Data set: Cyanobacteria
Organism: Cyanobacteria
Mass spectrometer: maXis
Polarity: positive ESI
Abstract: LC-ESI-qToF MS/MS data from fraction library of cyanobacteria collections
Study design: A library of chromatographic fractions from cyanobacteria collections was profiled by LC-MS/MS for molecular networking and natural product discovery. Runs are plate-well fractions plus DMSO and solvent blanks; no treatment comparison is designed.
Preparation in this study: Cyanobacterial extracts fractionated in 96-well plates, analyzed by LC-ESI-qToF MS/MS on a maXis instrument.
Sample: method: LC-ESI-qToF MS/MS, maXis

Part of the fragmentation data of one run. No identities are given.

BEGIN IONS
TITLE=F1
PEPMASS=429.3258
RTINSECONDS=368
366.694 100
427.757 99
349.166 90
369.126 90
290.153 87
403.863 87
295.206 84
417.251 81
337.675 79
345.129 79
394.305 79
349.238 78
380.096 76
417.442 75
327.072 73
330.352 70
402.672 70
255.132 66
329.048 66
361.798 66
401.189 64
301.175 63
END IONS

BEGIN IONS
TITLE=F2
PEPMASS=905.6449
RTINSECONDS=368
534.293 100
535.295 21
411.177 20
536.300 6
412.178 4
454.248 3
288.109 2
537.302 2
END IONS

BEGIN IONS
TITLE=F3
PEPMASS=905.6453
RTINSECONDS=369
534.293 100
535.296 42
411.177 18
536.299 10
412.177 4
409.194 2
394.332 2
204.060 2
END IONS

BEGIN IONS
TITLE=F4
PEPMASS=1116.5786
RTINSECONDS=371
244.133 100
873.433 49
874.443 36
245.136 31
875.439 23
877.429 12
998.677 12
515.319 11
776.382 11
872.420 11
670.230 9
462.246 8
655.315 8
381.196 8
1050.229 8
226.093 8
695.081 8
809.488 8
955.282 8
445.252 8
656.310 7
874.341 7
END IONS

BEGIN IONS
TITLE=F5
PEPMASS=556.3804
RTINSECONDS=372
244.132 100
328.654 90
237.134 80
197.073 79
397.175 72
278.206 57
502.236 54
462.252 47
488.237 44
516.549 43
314.157 43
136.112 41
420.204 41
418.195 40
247.246 39
187.058 37
231.158 37
247.139 37
328.156 37
428.219 37
396.180 36
502.747 36
END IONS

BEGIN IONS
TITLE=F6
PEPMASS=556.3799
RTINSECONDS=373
244.131 100
314.162 97
397.172 91
462.258 85
278.207 73
502.241 62
428.215 56
134.096 55
328.155 54
328.669 39
241.137 38
274.216 38
306.237 36
333.221 36
162.092 35
314.665 34
340.144 33
270.072 31
432.156 31
398.173 30
463.267 30
281.130 30
END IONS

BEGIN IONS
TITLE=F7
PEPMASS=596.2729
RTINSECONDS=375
596.265 100
445.153 21
427.146 20
318.086 16
337.099 16
441.207 15
351.071 13
552.291 11
342.082 10
248.067 10
429.150 10
254.148 10
274.098 9
534.303 9
359.081 9
224.010 9
471.211 9
262.145 8
415.213 8
562.401 8
392.114 8
356.115 8
END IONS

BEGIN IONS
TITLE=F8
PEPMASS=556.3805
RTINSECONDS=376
397.171 100
244.133 94
462.262 74
328.155 61
428.220 56
314.160 47
314.662 40
162.088 35
428.721 32
399.162 27
444.249 27
406.170 26
237.142 25
245.135 23
237.186 22
271.070 22
502.243 22
429.306 22
216.094 22
197.076 21
196.119 21
241.137 21
END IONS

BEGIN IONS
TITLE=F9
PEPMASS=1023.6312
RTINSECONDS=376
225.124 100
512.312 47
534.295 40
513.315 15
535.297 12
226.127 9
411.175 4
514.318 4
128.069 2
END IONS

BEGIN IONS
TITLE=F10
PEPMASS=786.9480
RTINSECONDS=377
531.286 100
531.788 84
469.724 43
470.229 34
786.938 30
408.167 27
532.286 21
408.670 13
532.794 11
533.286 10
470.724 10
409.160 10
534.290 9
539.276 8
388.152 7
533.788 7
343.117 6
441.688 6
550.304 5
411.178 5
539.359 5
161.103 5
END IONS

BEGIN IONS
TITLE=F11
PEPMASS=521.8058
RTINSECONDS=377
223.080 100
400.182 70
225.071 66
158.995 65
285.134 56
225.126 53
440.262 43
225.092 43
203.033 39
232.088 39
238.066 39
300.096 38
502.189 38
123.121 38
389.180 38
429.152 38
244.136 37
307.097 37
356.683 37
214.072 36
288.981 36
350.679 36
END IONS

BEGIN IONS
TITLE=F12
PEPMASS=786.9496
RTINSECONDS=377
531.285 100
531.789 39
786.938 33
469.725 31
470.229 26
408.166 20
532.291 14
533.286 14
470.728 13
539.266 8
534.294 8
532.782 8
408.667 8
429.694 7
539.771 7
410.167 7
534.802 6
433.154 6
225.120 6
531.148 6
533.789 5
401.156 5
END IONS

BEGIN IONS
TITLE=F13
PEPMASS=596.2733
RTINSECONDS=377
351.074 100
338.098 80
339.103 49
204.068 38
428.152 38
445.152 38
473.143 36
474.201 34
441.148 31
337.072 30
147.114 30
320.095 30
531.336 30
266.084 28
336.087 28
263.068 27
300.068 27
158.995 27
319.079 27
421.122 27
308.081 26
316.080 26
END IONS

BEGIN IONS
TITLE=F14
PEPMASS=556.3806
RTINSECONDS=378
556.373 100
314.163 82
397.172 61
244.133 46
462.258 38
502.747 33
428.215 33
134.096 30
231.102 26
428.721 25
270.070 25
328.153 24
530.268 24
444.248 22
398.174 20
235.153 18
185.077 17
328.659 17
203.106 17
442.229 17
379.200 16
245.134 15
END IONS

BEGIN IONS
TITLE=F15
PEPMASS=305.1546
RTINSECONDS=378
285.141 100
294.144 96
232.084 82
223.080 43
276.130 43
301.085 32
149.040 30
166.019 27
123.114 26
239.071 23
295.145 23
200.077 22
182.059 22
296.280 21
275.764 20
293.123 20
182.995 20
256.109 20
287.899 20
303.226 20
133.991 19
170.035 19
END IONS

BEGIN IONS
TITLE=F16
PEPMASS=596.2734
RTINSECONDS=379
351.071 100
411.178 51
534.296 33
445.143 33
408.278 27
321.071 26
296.205 25
418.162 25
455.195 25
593.878 25
571.172 25
421.204 24
523.292 24
557.169 24
412.122 24
420.910 24
584.294 23
143.065 23
398.135 23
523.247 23
282.147 22
337.082 22
END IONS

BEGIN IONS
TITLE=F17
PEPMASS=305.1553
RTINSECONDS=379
294.142 100
285.141 66
305.152 47
232.085 46
276.136 32
153.039 32
223.080 31
166.019 27
133.991 23
123.118 23
296.148 21
171.050 20
285.171 19
295.153 18
180.058 17
183.067 17
219.080 17
169.996 17
266.146 17
227.037 16
285.281 16
198.052 16
END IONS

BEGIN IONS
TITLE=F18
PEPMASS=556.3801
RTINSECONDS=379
244.132 100
397.172 73
462.259 60
231.099 47
444.247 38
134.096 36
314.156 35
463.257 30
237.142 29
314.661 28
398.173 27
328.662 25
328.158 25
428.218 24
502.742 23
315.164 22
428.716 21
550.280 19
417.837 18
225.122 17
442.237 17
246.136 16
END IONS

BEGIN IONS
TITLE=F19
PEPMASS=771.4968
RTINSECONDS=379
771.485 100
511.290 23
769.450 18
594.438 17
401.159 15
685.256 14
511.513 13
389.344 13
513.278 12
541.260 12
511.785 12
245.197 12
305.174 12
383.250 12
765.376 12
205.057 11
512.285 11
134.107 11
743.309 11
234.148 11
358.207 11
425.163 11
END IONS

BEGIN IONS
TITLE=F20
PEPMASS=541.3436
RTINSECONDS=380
541.336 100
539.317 14
498.476 13
186.039 12
435.460 12
134.107 12
396.180 11
480.484 11
510.007 11
213.117 10
217.034 10
225.128 10
383.223 10
479.682 10
435.261 10
533.343 10
326.108 10
498.267 10
473.174 9
465.460 9
304.101 9
339.007 9
END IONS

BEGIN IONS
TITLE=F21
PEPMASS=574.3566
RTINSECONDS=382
214.145 100
196.131 55
244.127 54
197.134 47
215.144 45
548.126 43
225.140 37
478.184 37
544.799 36
347.231 36
540.756 36
235.157 35
400.283 35
132.102 34
416.723 34
515.320 34
361.185 33
170.045 33
331.224 33
510.749 33
130.088 32
473.317 32
END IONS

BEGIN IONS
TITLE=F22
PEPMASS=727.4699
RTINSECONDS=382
727.460 100
534.278 9
181.038 6
693.419 6
223.141 5
314.271 5
697.976 5
158.993 5
544.247 5
625.246 5
538.319 5
133.085 5
192.142 5
249.090 5
367.160 5
503.282 5
418.265 5
473.816 5
725.838 5
394.720 5
253.111 5
352.228 5
END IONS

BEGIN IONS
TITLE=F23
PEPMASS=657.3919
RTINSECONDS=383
469.276 100
211.204 33
429.175 31
285.251 30
180.083 23
386.198 21
419.250 19
146.121 18
127.039 17
231.080 17
495.332 17
207.125 16
131.084 16
470.279 16
495.149 16
166.126 15
219.015 15
655.264 15
154.119 15
263.138 15
609.746 15
649.261 15
END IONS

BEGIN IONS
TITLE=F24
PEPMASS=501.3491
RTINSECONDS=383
501.344 100
339.285 48
265.250 33
484.358 19
340.288 17
410.288 16
217.202 14
95.084 11
377.095 10
323.172 10
446.764 10
201.079 10
303.165 10
123.082 10
103.037 9
352.720 9
483.337 9
486.884 9
226.097 9
435.203 9
418.256 9
471.124 9
END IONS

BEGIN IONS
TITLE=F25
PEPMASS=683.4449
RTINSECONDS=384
597.316 100
433.390 92
569.285 90
419.189 86
374.110 85
534.326 82
243.117 79
338.268 79
428.886 79
508.744 79
333.206 75
356.165 73
154.946 72
549.305 72
107.082 70
545.338 70
331.160 69
498.302 69
598.266 69
604.313 69
680.212 69
227.128 68
END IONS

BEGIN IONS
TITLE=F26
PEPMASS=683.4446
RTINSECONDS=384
680.443 100
522.905 97
597.323 87
252.115 86
355.163 86
611.353 82
165.132 80
305.209 78
439.731 76
594.260 75
418.272 74
352.167 72
419.205 70
335.259 68
203.177 67
225.128 67
360.262 67
405.151 67
246.145 66
537.289 66
611.777 66
335.068 64
END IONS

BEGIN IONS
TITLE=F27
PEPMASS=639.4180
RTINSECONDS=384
286.248 100
506.855 85
434.252 81
227.126 78
211.212 76
245.136 75
402.667 75
259.041 71
205.159 69
456.349 66
287.261 65
375.196 65
278.152 64
371.251 61
400.820 61
632.802 61
171.103 60
285.234 60
288.203 60
288.933 60
450.713 60
476.826 59
END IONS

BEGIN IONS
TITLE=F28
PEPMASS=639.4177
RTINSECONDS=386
285.239 100
245.048 74
549.800 73
198.122 71
534.272 70
368.236 69
357.311 68
455.156 67
537.354 67
245.138 66
547.259 64
263.128 63
127.043 62
200.102 62
456.168 62
378.906 61
230.079 60
413.495 60
510.227 60
205.119 59
244.126 59
278.226 59
END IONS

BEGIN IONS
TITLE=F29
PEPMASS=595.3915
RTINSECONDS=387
351.067 100
352.082 79
427.704 73
190.864 71
248.070 68
350.079 65
363.190 65
292.204 63
298.680 63
411.180 63
334.166 62
358.297 62
246.100 61
313.150 59
200.105 58
587.787 58
497.281 57
142.060 56
171.064 56
561.222 55
185.075 53
257.094 53
END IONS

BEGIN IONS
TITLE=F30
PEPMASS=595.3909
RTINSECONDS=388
509.278 100
365.229 90
463.839 66
423.245 64
119.085 62
204.063 62
571.262 62
214.112 58
515.320 58
469.708 57
179.149 56
516.748 56
593.323 56
285.237 54
226.959 52
243.120 52
442.206 52
592.176 52
364.935 51
514.732 51
550.248 51
592.326 51
END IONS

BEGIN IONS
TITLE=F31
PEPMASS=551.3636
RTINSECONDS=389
508.757 100
331.228 95
331.178 94
224.131 81
180.093 78
514.316 78
406.872 76
272.173 74
155.060 73
474.109 73
131.002 71
511.279 71
385.193 70
244.139 69
267.192 69
504.792 67
383.172 66
271.143 64
537.811 64
199.093 62
464.216 61
257.132 60
END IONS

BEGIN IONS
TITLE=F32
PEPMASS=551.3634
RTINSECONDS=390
551.356 100
465.248 11
155.069 6
161.057 6
371.190 6
514.298 6
520.778 6
449.193 6
468.204 6
237.139 5
303.090 5
225.119 5
335.250 5
448.244 5
522.751 5
205.065 5
242.158 5
275.203 5
332.218 5
384.951 5
411.175 5
503.697 5
END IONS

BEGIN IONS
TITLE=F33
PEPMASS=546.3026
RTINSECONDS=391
204.062 100
411.177 32
288.105 30
396.155 21
245.087 20
412.179 20
289.103 11
410.157 10
522.778 10
491.739 10
439.690 10
131.084 9
393.080 9
407.189 9
525.302 9
406.226 9
522.737 9
229.177 8
315.666 8
148.035 8
205.111 8
543.350 8
END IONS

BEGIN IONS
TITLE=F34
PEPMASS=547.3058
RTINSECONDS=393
204.062 100
411.175 62
547.298 38
396.151 27
288.106 27
397.149 13
425.187 13
245.088 12
218.078 11
544.332 10
302.122 10
219.087 10
410.170 10
303.125 9
270.980 8
148.036 8
233.096 7
471.790 7
108.087 7
165.091 7
202.078 7
371.147 7
END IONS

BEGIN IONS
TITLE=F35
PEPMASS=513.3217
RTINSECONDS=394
225.123 100
226.126 23
128.073 5
227.129 5
513.314 5
510.344 4
248.111 4
511.279 3
511.766 3
192.106 3
348.190 3
168.027 3
231.180 3
488.730 3
96.091 3
180.109 3
494.055 3
384.658 3
62.025 3
110.091 3
244.129 3
442.206 3
END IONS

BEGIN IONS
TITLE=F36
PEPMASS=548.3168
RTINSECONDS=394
546.293 100
204.065 63
245.091 42
259.106 42
218.079 36
425.197 36
205.065 30
302.119 29
411.184 24
396.154 22
463.278 21
193.073 20
186.096 20
529.372 20
426.195 19
244.128 18
298.171 18
382.121 18
200.111 17
466.784 17
515.301 17
545.269 17
END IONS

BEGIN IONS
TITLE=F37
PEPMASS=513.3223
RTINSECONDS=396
225.123 100
226.128 18
128.067 8
511.776 7
207.111 4
288.190 4
510.342 4
87.972 4
479.743 3
152.061 3
372.076 3
511.746 3
203.935 3
96.050 3
337.123 3
123.121 3
472.153 3
244.132 3
385.236 3
424.191 3
496.385 3
511.282 3
END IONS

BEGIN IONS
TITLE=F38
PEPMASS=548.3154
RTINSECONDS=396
218.078 100
546.293 50
204.060 45
209.040 41
437.077 41
219.080 36
421.257 36
370.680 35
531.676 35
120.075 35
186.085 35
153.130 34
189.158 33
230.928 33
495.924 33
528.359 33
156.076 32
515.288 32
123.088 32
204.086 32
156.045 31
163.034 31
END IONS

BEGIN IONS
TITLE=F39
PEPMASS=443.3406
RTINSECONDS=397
443.334 100
315.182 13
441.307 7
288.156 7
105.069 5
155.084 5
343.228 5
407.656 5
165.109 5
273.133 5
174.029 5
322.803 5
226.956 5
300.885 5
440.755 5
273.104 4
209.124 4
377.265 4
271.153 4
337.891 4
401.191 4
441.261 4
END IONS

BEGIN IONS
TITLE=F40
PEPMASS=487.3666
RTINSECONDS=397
483.806 100
431.226 99
226.052 91
226.950 87
335.192 87
360.172 85
401.168 79
163.064 75
359.204 75
343.131 74
485.289 74
398.084 72
259.166 71
355.871 71
224.132 69
326.267 69
485.339 68
176.101 66
444.872 66
251.183 65
362.248 65
406.158 65
END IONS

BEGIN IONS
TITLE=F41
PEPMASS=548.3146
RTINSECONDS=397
548.312 100
218.082 91
546.294 56
204.068 53
425.198 46
411.216 43
435.875 40
127.032 34
232.052 34
149.033 33
344.128 32
322.185 32
175.133 31
313.266 31
164.062 30
302.133 30
304.077 30
138.089 29
199.093 29
529.377 29
536.773 29
128.111 28
END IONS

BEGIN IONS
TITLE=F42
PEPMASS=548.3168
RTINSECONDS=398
548.310 100
218.079 63
425.190 32
410.174 22
219.081 16
259.103 16
274.092 14
546.289 14
302.125 13
426.191 13
288.108 12
287.106 12
112.080 10
425.086 10
304.094 10
119.074 9
421.209 9
293.956 9
303.117 9
514.583 9
504.784 9
527.298 8
END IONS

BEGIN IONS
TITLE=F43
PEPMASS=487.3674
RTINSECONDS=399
255.160 100
457.193 96
308.148 94
388.733 84
186.129 83
186.088 77
286.877 77
382.849 77
414.727 77
323.186 76
391.268 73
485.304 70
258.119 69
261.227 69
376.879 69
406.198 67
195.117 66
449.055 66
483.355 66
309.179 64
484.270 64
475.233 63
END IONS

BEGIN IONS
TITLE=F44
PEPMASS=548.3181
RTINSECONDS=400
218.078 100
425.195 35
259.106 28
410.166 27
302.124 12
411.176 11
205.072 10
546.288 10
245.094 9
219.081 8
233.107 8
288.111 8
294.147 6
427.193 6
260.109 5
426.196 5
261.114 5
531.364 5
257.126 5
163.026 5
191.057 5
334.162 5
END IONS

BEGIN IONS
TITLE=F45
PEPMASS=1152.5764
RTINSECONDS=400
1152.563 100
698.270 17
719.273 13
740.295 13
884.777 13
913.068 12
579.282 12
906.272 12
1128.032 12
623.386 12
663.143 12
1101.723 12
226.953 12
570.749 12
972.802 11
198.063 11
244.132 11
691.188 11
731.290 11
596.281 11
415.205 10
465.950 10
END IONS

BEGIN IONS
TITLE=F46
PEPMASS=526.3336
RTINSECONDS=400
239.139 100
240.142 22
142.084 19
225.124 10
526.328 8
454.749 6
124.119 6
227.142 6
403.239 6
460.732 6
232.194 6
97.006 6
211.068 6
167.043 5
219.018 5
226.130 5
241.144 5
244.140 5
252.130 5
469.350 5
353.180 5
143.096 5
END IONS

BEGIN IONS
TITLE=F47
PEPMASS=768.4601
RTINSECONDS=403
296.140 100
636.411 93
244.129 78
221.091 72
263.128 69
278.176 64
173.045 63
760.286 63
213.097 60
730.504 60
407.169 59
427.213 59
686.689 59
365.230 58
525.211 58
271.996 57
323.980 57
339.135 57
140.051 55
189.163 55
226.954 55
287.157 55
END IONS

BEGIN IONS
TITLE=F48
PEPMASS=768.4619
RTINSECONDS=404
768.450 100
591.424 12
765.368 8
361.223 7
766.859 7
765.455 7
286.240 7
229.120 7
369.275 7
373.221 7
144.976 6
377.103 6
498.921 6
766.409 6
392.864 6
414.179 6
103.075 6
753.846 6
662.252 6
685.454 6
446.250 6
205.154 6
END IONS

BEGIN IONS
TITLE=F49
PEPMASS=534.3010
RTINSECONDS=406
204.063 100
411.175 67
396.154 62
531.387 37
288.107 34
247.110 31
245.086 27
412.178 27
205.065 26
302.115 23
320.099 23
179.112 18
217.031 17
410.207 16
289.103 16
388.877 16
397.158 16
160.026 15
208.138 15
330.139 15
142.081 14
199.123 14
END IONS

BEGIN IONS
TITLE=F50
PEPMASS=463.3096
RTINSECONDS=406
461.277 100
397.687 80
385.779 77
336.699 76
121.104 73
182.000 72
434.866 72
427.806 70
199.101 68
221.138 67
133.083 63
163.105 63
274.780 63
219.100 62
390.197 62
283.179 61
415.683 61
240.159 57
285.251 57
389.293 57
415.269 57
225.149 56
END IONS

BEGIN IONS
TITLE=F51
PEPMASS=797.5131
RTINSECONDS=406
795.488 100
794.466 85
569.291 77
517.386 65
700.448 65
439.352 59
185.093 57
314.288 57
226.953 56
505.382 56
727.398 56
171.085 55
644.271 54
577.257 53
742.072 53
361.132 52
781.600 52
135.081 51
775.331 51
203.052 50
400.167 50
450.802 49
END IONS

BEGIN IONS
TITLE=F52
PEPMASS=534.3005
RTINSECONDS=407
204.063 100
412.171 23
396.153 22
531.388 22
397.157 20
411.170 19
274.095 17
205.073 15
532.383 13
177.034 13
260.099 12
511.129 10
225.124 10
497.111 10
191.054 10
218.032 10
330.124 10
414.701 10
392.863 9
444.216 9
247.123 9
321.021 9
END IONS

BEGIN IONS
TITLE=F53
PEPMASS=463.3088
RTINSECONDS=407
463.302 100
133.081 13
371.212 10
159.065 10
397.182 9
111.050 9
441.126 9
431.266 9
215.086 8
360.190 8
179.130 8
227.178 8
301.209 8
216.097 8
302.080 8
337.861 8
413.697 8
319.123 7
337.167 7
286.155 7
233.132 7
254.216 7
END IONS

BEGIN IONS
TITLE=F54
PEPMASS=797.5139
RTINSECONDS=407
795.478 100
469.282 62
793.470 57
470.281 46
569.288 42
325.124 36
444.191 36
707.370 33
313.280 31
789.414 31
155.109 31
568.273 30
794.365 30
483.336 29
578.438 29
714.912 29
771.903 29
173.103 28
758.365 28
369.263 27
123.128 27
349.207 27
END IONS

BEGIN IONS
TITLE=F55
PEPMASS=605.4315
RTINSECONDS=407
462.262 100
290.227 73
436.195 68
484.247 66
246.142 65
445.337 65
603.299 64
263.179 62
502.522 62
568.368 61
250.149 60
271.149 59
471.681 59
536.297 59
285.235 58
548.324 58
391.259 56
502.308 56
541.333 56
176.995 55
191.182 55
262.915 54
END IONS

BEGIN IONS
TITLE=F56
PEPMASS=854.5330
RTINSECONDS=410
854.523 100
708.463 16
380.206 10
551.292 10
211.097 10
283.154 10
316.147 10
709.451 9
796.888 9
226.953 9
787.661 9
216.129 9
341.283 9
481.331 9
423.282 9
481.174 9
850.396 8
852.504 8
365.198 8
284.150 8
303.179 8
548.326 8
END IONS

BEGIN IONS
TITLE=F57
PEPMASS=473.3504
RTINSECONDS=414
471.319 100
412.168 88
307.679 82
444.255 80
322.932 79
439.010 74
461.749 74
303.123 72
427.156 72
374.945 71
263.093 70
244.129 67
377.721 67
408.866 67
151.117 66
425.697 64
471.235 64
258.097 62
428.518 62
140.147 61
416.190 61
465.670 61
END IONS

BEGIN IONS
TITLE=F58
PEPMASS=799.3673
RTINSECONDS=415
797.499 100
795.497 68
714.285 50
713.277 42
469.281 39
617.433 39
796.486 38
338.696 31
575.292 30
201.170 28
565.243 28
578.807 27
333.183 27
796.799 27
569.294 26
783.358 26
635.469 26
316.200 25
417.255 25
692.360 25
134.093 25
289.177 25
END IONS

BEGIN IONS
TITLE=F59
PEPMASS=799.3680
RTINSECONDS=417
713.280 100
714.280 39
795.492 24
565.228 22
767.329 22
796.484 21
797.504 19
489.208 18
770.337 15
470.277 15
567.225 15
572.207 14
781.445 13
293.178 13
738.272 13
123.057 13
380.151 13
695.254 13
652.288 12
211.204 12
624.683 12
712.388 12
END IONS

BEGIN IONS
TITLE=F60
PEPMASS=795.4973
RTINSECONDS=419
713.286 100
714.279 29
575.278 26
793.474 22
651.303 21
565.228 20
577.435 19
769.343 18
652.292 16
251.151 16
781.335 16
517.790 15
591.247 15
524.478 15
609.250 15
767.345 15
510.191 15
566.251 15
348.183 15
435.206 15
136.078 14
772.353 14
END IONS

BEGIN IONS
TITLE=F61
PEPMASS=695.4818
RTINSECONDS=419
693.450 100
623.406 69
605.399 58
484.304 45
480.341 42
426.236 37
693.955 36
539.357 36
679.314 36
573.447 35
640.321 35
361.178 34
466.754 33
285.197 32
514.371 32
277.189 31
423.289 31
651.200 31
291.185 30
482.279 30
635.455 30
654.500 30
END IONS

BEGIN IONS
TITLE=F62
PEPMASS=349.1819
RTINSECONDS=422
347.187 100
281.134 79
86.012 60
272.288 60
293.249 59
272.098 58
148.098 56
310.177 56
332.160 56
280.141 53
347.247 48
120.092 46
293.181 46
305.244 46
143.091 45
308.259 42
311.047 42
278.893 40
194.114 38
END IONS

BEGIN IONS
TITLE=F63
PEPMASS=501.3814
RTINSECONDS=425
501.374 100
244.139 23
243.064 13
379.158 12
257.173 12
455.237 12
134.100 12
369.229 12
226.953 12
419.172 11
459.302 11
498.268 11
246.877 11
454.753 11
499.325 11
469.277 11
225.059 10
381.223 10
173.077 10
448.300 10
354.431 9
499.142 9
END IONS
